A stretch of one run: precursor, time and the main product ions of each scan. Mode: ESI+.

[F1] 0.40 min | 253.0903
strong (>30%): 137.0464
medium (5-30%): 253.0867 208.0607 194.0495 193.0594 190.0526 163.0523 162.0528 153.0399 150.0558 149.0730 148.0754 146.0595 144.0455 138.0501 135.0702 127.0523 121.0416 110.0716 110.0320
weak (<5%): 195.1113 191.0814 163.0880 161.0705 145.0742 135.0934 118.0664 95.0593

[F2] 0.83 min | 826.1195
strong (>30%): 622.0291 188.0704
medium (5-30%): 623.0303 205.0965
weak (<5%): 624.0355 540.0062 189.0730 146.0618

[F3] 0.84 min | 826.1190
strong (>30%): 622.0287 188.0704
medium (5-30%): 623.0310 205.0963
weak (<5%): 624.0354 540.0054 206.0980 189.0744 146.0610

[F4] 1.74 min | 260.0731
strong (>30%): 260.0724
medium (5-30%): 242.0636 199.1044 174.0404 148.0139 133.0148 91.0324 89.0378
weak (<5%): 243.0659 240.1177 217.0967 210.0996 173.0295 170.0575 167.0196 154.0713 153.1049 153.0012 141.0568 137.0078 133.0393 131.0018 130.0944 128.0375 103.0565 91.0565

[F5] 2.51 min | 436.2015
strong (>30%): 162.0919
medium (5-30%): 419.1134 380.1505 344.0978 332.1764 327.0689 323.1236 322.1079 275.0275 274.1129 274.0205 261.1259 257.1641 226.1148 208.9705 204.0446 193.0298 192.0990 163.0976 163.0649 161.0654 128.0687 122.0639 120.0805 116.0731 113.0740 112.1154 86.0974

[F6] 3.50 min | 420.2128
strong (>30%): 146.0955
medium (5-30%): 417.2742 401.2367 383.0846 308.1352 307.1274 298.1907 284.0411 277.1022 260.1181 259.1761 247.1384 241.1304 235.1495 211.0810 180.1015 162.0582 161.1065 148.0771 147.1019 131.0104 126.0669 116.0728 112.1135 112.0776 108.0497 96.0827 95.0595

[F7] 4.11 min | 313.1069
strong (>30%): 253.0850 211.0757 120.0822
medium (5-30%): 313.1097 254.0879 225.0903 212.0779 149.0592 122.0658 121.0643 103.0548
weak (<5%): 252.0877 244.1291 233.0876 233.0138 226.8685 219.0629 211.1103 210.0751 208.0856 166.1174 166.0839 165.0168 159.0650 149.1318 107.0472 105.0342 93.0662

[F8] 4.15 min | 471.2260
strong (>30%): 183.1030 182.0968
medium (5-30%): 469.3168 468.3042 422.3018 196.1123 185.1404 156.0741
weak (<5%): 418.9821 413.3713 361.7094 356.2074 326.1122 311.0836 302.9108 294.0623 258.1042 249.1225 236.9469 235.0984 225.2501 211.1949 209.1159 203.1251 174.0585 168.0668 140.0681 126.0677

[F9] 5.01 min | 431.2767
strong (>30%): 431.2740
medium (5-30%): 429.3061 429.2537 413.2005 371.1900 366.1065 352.6530 294.9491 278.2817 263.0678 250.1787 248.0708 236.9566 215.1787 205.1419 196.1057 189.1684 189.1377 185.1324 159.1161 149.1224 148.0830 139.0542 135.1162 124.0784 121.1045 118.0780 99.0446

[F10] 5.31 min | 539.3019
strong (>30%): 539.2983
medium (5-30%): 521.2877 466.2308 424.4222 424.3353 360.0871 354.1017 274.1089 248.1770 247.1752 245.1550 233.1509 221.1488 219.1706 219.1368 215.1794 205.1231 203.1803 192.1840 189.1631 187.1472 175.1530 162.1418 161.1338 159.1165 149.1324 142.0267 109.1024

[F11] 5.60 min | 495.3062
strong (>30%): 495.3059
medium (5-30%): 476.2899 457.3246 449.2699 437.2637 431.2433 377.1641 373.2195 343.9999 335.2243 319.9237 279.2279 272.0748 260.0002 258.1203 253.1960 244.1306 215.1416 195.0645 192.9351 191.0653 175.0291 170.0942 157.1033 147.1183 144.0555 131.0223 116.0683

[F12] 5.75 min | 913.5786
strong (>30%): 437.1919
medium (5-30%): 846.7708 542.2872 499.3512 439.1990 438.1939 365.1387 230.0764 226.1114 214.1078 199.0714 171.1142 170.1006 136.0752 129.1052 120.0862 110.0712
weak (<5%): 894.9482 831.3812 736.8737 667.0142 533.5526 294.1470 258.1464 238.9290 159.0913 147.0764 119.0488

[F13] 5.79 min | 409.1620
strong (>30%): 409.1585
medium (5-30%): 407.3286 391.1523 356.2691 355.2644 337.2551 322.1898 315.8549 311.9497 297.1006 273.1123 241.1935 230.1686 227.1810 217.1517 215.1897 214.1597 188.1560 187.1512 176.9384 173.1270 169.0987 161.0301 159.1191 157.0999 148.1267 136.0904 106.0759

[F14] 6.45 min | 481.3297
strong (>30%): 481.3242
medium (5-30%): 479.3378 478.3310 404.9502 390.8813 366.1526 363.2050 336.1533 331.9612 310.1691 301.0475 289.0447 273.2184 254.1508 251.1954 225.0432 222.9472 205.1211 182.0977 164.9836 161.1363 151.1152 149.0974 140.0659 139.0509 133.0983 117.0748 86.1046

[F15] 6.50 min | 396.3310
strong (>30%): 296.2946
medium (5-30%): 385.2338 379.3131 343.1254 222.0312 174.8717 133.1087 131.0009 101.0606 90.0641 89.0665
weak (<5%): 382.2606 344.2745 335.1901 328.9472 297.1384 294.8154 280.2627 263.8470 263.1734 241.0302 227.0466 223.0798 161.1396 157.1019 147.1151 133.0849 121.0570

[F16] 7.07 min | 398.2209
strong (>30%): 355.1955 339.2193 203.0206 189.0043 185.0126 174.9893 170.9945 153.0187
medium (5-30%): 357.2353 356.1927 353.1791 337.1815 335.1693 241.0748 217.0392 215.0436 199.0255 193.0249 191.0017 175.9984 173.0081 167.0367 161.0079 157.0157 156.9855 140.9841 131.0038 115.9632

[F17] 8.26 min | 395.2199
strong (>30%): 203.0208 189.0060 185.0124 177.0033 174.9913 173.0111 170.9939 148.9634 116.9746
medium (5-30%): 367.1989 331.1788 309.1444 307.1380 209.0871 199.0335 191.0198 191.0046 190.0094 187.0068 181.0505 179.0044 167.0385 158.9958 157.0182 153.0204 150.9566 140.9873 131.0016

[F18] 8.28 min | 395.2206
strong (>30%): 199.0264 191.0191 189.0078 177.0062 174.9896 170.9954 148.9644
medium (5-30%): 367.1960 349.1864 331.1748 203.0261 193.0155 191.0002 187.0293 185.0075 176.9832 167.0395 161.0111 160.9906 158.9969 156.9793 149.0081 145.0140 140.9836 139.0032 131.0006 116.9844 116.9713

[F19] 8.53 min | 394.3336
strong (>30%): 394.3325 140.0705
medium (5-30%): 376.3223 358.3057 351.0296 322.9756 322.3139 304.2612 266.2867 211.1564 166.0860 153.0250 150.0900 148.9746 148.0792 142.9811 141.0768 133.9758 131.0112 129.0999 128.0765 126.0582 122.0534 115.9705 108.0854 98.0630 95.0824 93.0676

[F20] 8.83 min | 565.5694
strong (>30%): 310.3106 283.2827 282.2794
medium (5-30%): 563.3113 557.9592 510.1272 423.7651 392.7528 390.1884 379.0111 352.0611 327.3394 316.9481 313.3052 312.3231 311.3165 309.3269 300.3189 294.9210 285.0971 281.2969 267.8330 259.0951 239.9691 235.1238 225.1344 150.0273 144.0818

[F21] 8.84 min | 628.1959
strong (>30%): 359.0253 355.0691 299.0647 225.0463 223.0662
medium (5-30%): 448.1218 429.0886 373.0737 372.0964 371.1009 361.0374 360.0331 356.0708 305.0149 304.0182 303.0200 301.0577 300.0534 286.0053 285.0101 282.0468 281.0526 267.0008 207.0323 184.8908 168.0536 167.0560 108.0825

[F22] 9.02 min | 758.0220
strong (>30%): 758.0146
medium (5-30%): 738.5092 737.5099 621.4076 564.3945 563.3807 506.3778 505.3416 503.3426 448.4107 447.2982 389.2484 354.2383 331.2066 239.1398 233.1736 184.0717 161.1183 119.1103 113.0593 106.0298
weak (<5%): 655.5624 615.8859 603.4366 301.2125 183.8606 160.1396 128.1281

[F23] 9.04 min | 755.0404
strong (>30%): 737.5154 680.4650 679.4549 663.4955 654.4843 621.4136 563.3796 505.3572 447.2947 445.2872 429.2745 389.2537 387.2372 358.7320 320.7642 296.1881 292.2765 275.0895 233.1831 206.1375 204.1507 186.1246 186.0712 175.1380 157.1302 152.0322 117.0898 116.0750

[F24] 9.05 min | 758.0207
strong (>30%): 758.0275 756.4961 447.2960
medium (5-30%): 714.8361 621.4180 563.3770 546.3678 505.3373 448.2834 447.5396 389.2516 383.8044 375.8934 347.1374 331.2123 313.2032 284.8137 249.1490 241.9890 217.1562 186.1290 184.0750 175.1329 117.0911 103.0736

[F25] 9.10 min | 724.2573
strong (>30%): 685.2382 684.2361 683.2328
medium (5-30%): 686.2322 639.2715 622.0355 584.8868 559.8458 446.7268 402.7478 399.0960 384.1637 370.1707 368.2307 355.0485 290.8281 285.8116 255.0271 245.0688 157.1041 115.0787

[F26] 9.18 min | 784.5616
strong (>30%): 737.4926 679.4685 678.4576 621.4196 563.3796 545.3725 505.3372 503.3210 448.2993 447.2913 445.2780 390.2562 389.2518 284.8133 233.1747 186.1239 175.1289
medium (5-30%): 738.8453 731.5282 719.4984 572.1782 429.2856 352.2375 331.2126 311.1764 260.0019 255.1510 117.0896

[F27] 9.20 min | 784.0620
strong (>30%): 679.4747 621.4175 563.3694 505.3423 448.2984 447.2940 389.2564 175.1324 117.0900
medium (5-30%): 622.4220 621.5143 561.3734 506.3318 503.3065 499.6606 429.2779 409.7534 405.6918 377.2020 371.2505 331.2104 309.0363 273.1794 251.1865 233.1795 222.9715 200.1021 157.1232

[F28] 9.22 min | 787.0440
strong (>30%): 787.0424
medium (5-30%): 785.5426 737.4962 680.4727 641.4414 621.4197 619.4098 449.0334 448.3087 447.2905 313.1976 244.1670 175.1307
weak (<5%): 757.2223 697.3894 563.4288 563.3786 563.3466 505.3328 462.6797 371.8602 282.0997 233.1758 229.0444 225.0959 188.0687 177.0959 173.8545

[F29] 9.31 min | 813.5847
strong (>30%): 737.5161 679.4570 621.4221 563.3674 505.3313 447.2945 389.2501 284.8186 233.1735 175.1357 117.0917
medium (5-30%): 796.5413 795.5335 622.4197 562.3597 558.4443 545.3644 506.2919 426.3161 407.9864 397.2377 255.1585 232.1131 228.0110 185.0881 184.0797 162.9061 106.0413

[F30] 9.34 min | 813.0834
strong (>30%): 795.5388 737.5042 679.4616 621.4216 563.3749 505.3313 447.2911 389.2561 331.2066 313.2008 233.1774 175.1350 157.1269 115.0748
medium (5-30%): 735.4893 690.4645 565.3813 552.5286 448.3105 445.2669 438.2700 429.2949 396.9333 390.9103 291.2205 284.8118 156.0942 117.0884

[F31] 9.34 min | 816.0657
strong (>30%): 816.0618
medium (5-30%): 737.5026 679.4557 621.4154 563.3813 505.3364 447.2924 390.2526 389.2597
weak (<5%): 814.5593 796.5454 764.5420 739.5049 738.5072 715.9749 680.4654 650.6332 622.4179 564.3841 545.3692 448.2951 331.2078 313.1991 291.2169 284.8127 233.1732 206.1421 175.1359

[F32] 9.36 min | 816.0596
strong (>30%): 816.0636 447.2912
medium (5-30%): 795.5402 738.5106 737.4996 680.4614 679.5096 679.4561 621.4208 564.3833 563.3850 505.3296 448.2858 389.2600 371.2480 331.2074 313.2032 289.2202 284.8208 268.8174 233.1748 184.8898 184.0758 175.1338 157.1193 157.1035 139.1128 117.0928

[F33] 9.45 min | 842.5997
strong (>30%): 679.4637 622.4222 621.4219 563.3809 553.3803 505.3498 447.2937 349.2555 291.2193 233.1760 193.1434 175.1329 117.0886
medium (5-30%): 795.5314 708.1232 660.8438 568.6864 564.3754 545.3738 474.9778 401.9185 391.2547 369.1743 313.2010 284.8166 244.1660 141.0748 115.0771

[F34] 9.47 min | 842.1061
strong (>30%): 795.5463 737.5036 679.4648 621.4130 563.3775 505.3393 448.3041 447.2987 233.1761 175.1297
medium (5-30%): 842.0951 796.5468 680.4472 622.4122 564.3839 507.3519 506.3329 464.9728 430.2872 390.2562 389.2440 313.1978 291.2153 215.1500 197.1151 157.1192 115.0748 81.0729

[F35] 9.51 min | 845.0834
strong (>30%): 845.0826
medium (5-30%): 843.5659 795.5414 738.4996 737.5010 679.4635 622.4210 621.4176 563.3811 506.3394 505.3381 447.2932 389.2496 371.2402 331.2077 313.2079 233.1729 175.1352
weak (<5%): 796.5436 681.4709 680.4579 564.3785 506.3732 429.2928 390.2616 375.2228 244.1759 157.1230

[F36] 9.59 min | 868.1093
strong (>30%): 853.5882 795.5403 679.4587 621.4224 563.3762 505.3300 291.2130 233.1768 186.1235 175.1326 117.0922
medium (5-30%): 854.5992 815.5573 737.5038 699.9709 680.4564 612.4136 571.0541 554.8719 513.3417 506.3471 447.2940 435.2864 389.2608 331.2148 313.2001 206.1377 115.0756

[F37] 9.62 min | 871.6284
strong (>30%): 870.0974 869.8504 869.5940 869.3651 869.0975 854.5887 853.5941 796.5571 795.5492 738.5104 737.5060 679.4608 621.4196 563.3858 513.0053 505.3352 447.2981 389.2524 313.1984 233.1736 186.1248 175.1340 157.1243 117.0907
medium (5-30%): 641.4310 493.6611 493.3231 331.2085

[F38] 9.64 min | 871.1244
strong (>30%): 869.6168 869.3517 869.0999 853.5865 796.5663 796.5392 795.5511 738.5063 737.4984 680.4695 679.4628 622.4219 621.4163 564.3841 563.3772 525.3441 505.3360 447.2919 389.2465 371.2358 233.1744 186.1292 175.1325 157.1242 117.0927 115.0755
medium (5-30%): 786.5594 699.4785

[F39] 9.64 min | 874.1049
strong (>30%): 874.1053
medium (5-30%): 870.1014 853.5912 795.5422 739.5100 738.5107 737.5057 680.4683 679.4660 622.4224 621.4225 564.3790 563.3766 546.3672 506.3347 505.3337 487.3343 448.2949 447.2966 445.2774 429.2821 389.2588 371.2395 331.2061 233.1781 175.1316 117.0898
weak (<5%): 176.1385

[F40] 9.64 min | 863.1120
strong (>30%): 737.4993 679.4579 563.3799 496.3352 447.2947 233.1763 175.1323 117.0910
medium (5-30%): 853.5876 757.5283 738.5088 728.4869 700.4838 680.6392 680.4734 670.9498 621.4177 583.8854 554.3726 525.3608 505.3317 389.2498 371.2414 313.2010 291.2181 173.1201 157.1178 115.0766

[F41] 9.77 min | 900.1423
strong (>30%): 853.5965 795.5411 737.4980 680.4692 679.4623 621.4260 619.4042 564.3925 563.3755 505.3340 448.2960 447.2949 389.2487 331.2049 291.2172 255.1568 233.1777 175.1319 157.1187 140.0664 117.0919
medium (5-30%): 854.6012 641.9471 561.3698 429.2810 284.8177 186.1211 115.0789

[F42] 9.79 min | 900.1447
strong (>30%): 853.5892 795.5486 737.5044 679.4641 621.4221 564.3806 563.3767 505.3350 447.2993 389.2484 331.2160 233.1728 197.1150 175.1332 157.1252 117.0917
medium (5-30%): 738.5182 680.4644 677.4337 622.4143 619.4147 506.3336 291.2197 244.1618 215.1640 118.0926 115.0747 99.0820

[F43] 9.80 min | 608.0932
strong (>30%): 563.3796 525.3510 505.3326 496.3302 447.2924 389.2557 380.2505 331.2102 284.8162 117.0935
medium (5-30%): 561.3539 503.3159 497.8281 496.8247 445.2833 409.7688 393.2585 390.2620 380.7540 351.2183 313.1967 285.8078 275.0609 255.1625 175.1316 158.9602 156.1394 133.1056

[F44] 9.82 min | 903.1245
strong (>30%): 903.1257
medium (5-30%): 853.5814 796.5504 795.5410 738.5066 737.5029 680.4640 679.4656 622.4263 621.4205 563.3772 505.3307 447.2947 390.2561 389.2613 313.2041 291.2176 233.1792 175.1381 157.1246 117.0921 115.0743
weak (<5%): 854.5858 564.3726 561.3528 506.3441 429.2721 186.1230

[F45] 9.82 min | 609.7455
strong (>30%): 609.7480
medium (5-30%): 604.8125 604.4050 584.9170 564.3939 563.3769 525.3562 516.3467 505.3306 487.3230 448.2961 447.2975 438.2893 409.2637 389.2513 380.2558 371.2350 331.2083 297.9090 283.2572 274.1424 249.0451 184.8899 169.9814 157.1186
weak (<5%): 443.2964 291.2228 253.2041

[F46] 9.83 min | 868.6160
strong (>30%): 854.5934 853.5900 795.5464 787.0450 757.5274 728.5009 699.9800 679.4575 670.9501 670.4513 641.4438 612.9184 612.4128 563.3735 554.3688 505.3420 496.3292 493.6614 474.3168 467.8102 447.2888 409.7653 291.2176 233.1750 186.1233 175.1335 157.1221 117.0916

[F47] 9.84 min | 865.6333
strong (>30%): 853.5934 796.5479 795.5438 737.5039 729.0024 679.4645 670.9570 670.4617 641.9384 641.4324 621.4207 612.4109 583.3872 563.3847 554.3710 532.0226 505.3373 496.3273 493.6644 447.2942 291.2183 244.1668 233.1779 215.1464 186.1225 175.1323 157.1224 117.0923

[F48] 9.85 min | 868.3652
strong (>30%): 737.4960 679.4661 621.4199 583.3981 525.3516 505.3315 467.3123 447.2958 389.2483 233.1758 175.1336 117.0923
medium (5-30%): 853.5818 786.5434 699.4785 641.9343 612.9176 612.4128 563.3747 554.3762 551.3684 512.6799 496.3305 467.8074 438.2910 409.2674 115.0739 108.0861

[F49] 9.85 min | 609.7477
strong (>30%): 609.7433
medium (5-30%): 583.4081 574.3649 563.3821 546.3561 506.3503 505.3279 467.5531 447.2887 445.2947 438.2875 389.2560 381.2542 380.2384 371.2423 365.1541 331.2110 313.1986 284.8168 273.1627 162.9114 117.0956
weak (<5%): 458.2897 448.2982 409.7718 364.0328 336.8135 185.8934

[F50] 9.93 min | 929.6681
strong (>30%): 929.6686 853.5822 795.5499 738.5081 680.4636 679.4659 621.4175 564.3787 563.3760 505.3401 389.2540 331.2107 175.1327 117.0924
medium (5-30%): 911.6523 861.4070 832.1628 797.5485 737.4943 447.2965 390.2546 313.1992 291.2133 273.1874 233.1843 215.1593 177.1372 117.9964

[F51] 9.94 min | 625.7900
strong (>30%): 623.0339 622.0312
medium (5-30%): 624.0321 621.4161 563.3758 541.0080 540.0059 505.3416 447.2877 409.2643 389.2560 371.2409
weak (<5%): 583.3837 559.0382 559.0134 542.0092 478.9959 477.9950 467.3069 456.9962 438.2804 416.9805 415.9755 393.9720 374.9879 351.2247 331.9582 175.0363

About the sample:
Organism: Mus musculus
Mass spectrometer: impact
This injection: extract: methanol-water (1:1); material: caecum tissue; method: C18 RP-UHPLC, Bruker Maxis Impact, positive ESI; health: healthy
Data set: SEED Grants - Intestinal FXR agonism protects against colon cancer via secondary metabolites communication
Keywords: SEED Grants, Mouse, GNPS, Metabolomics
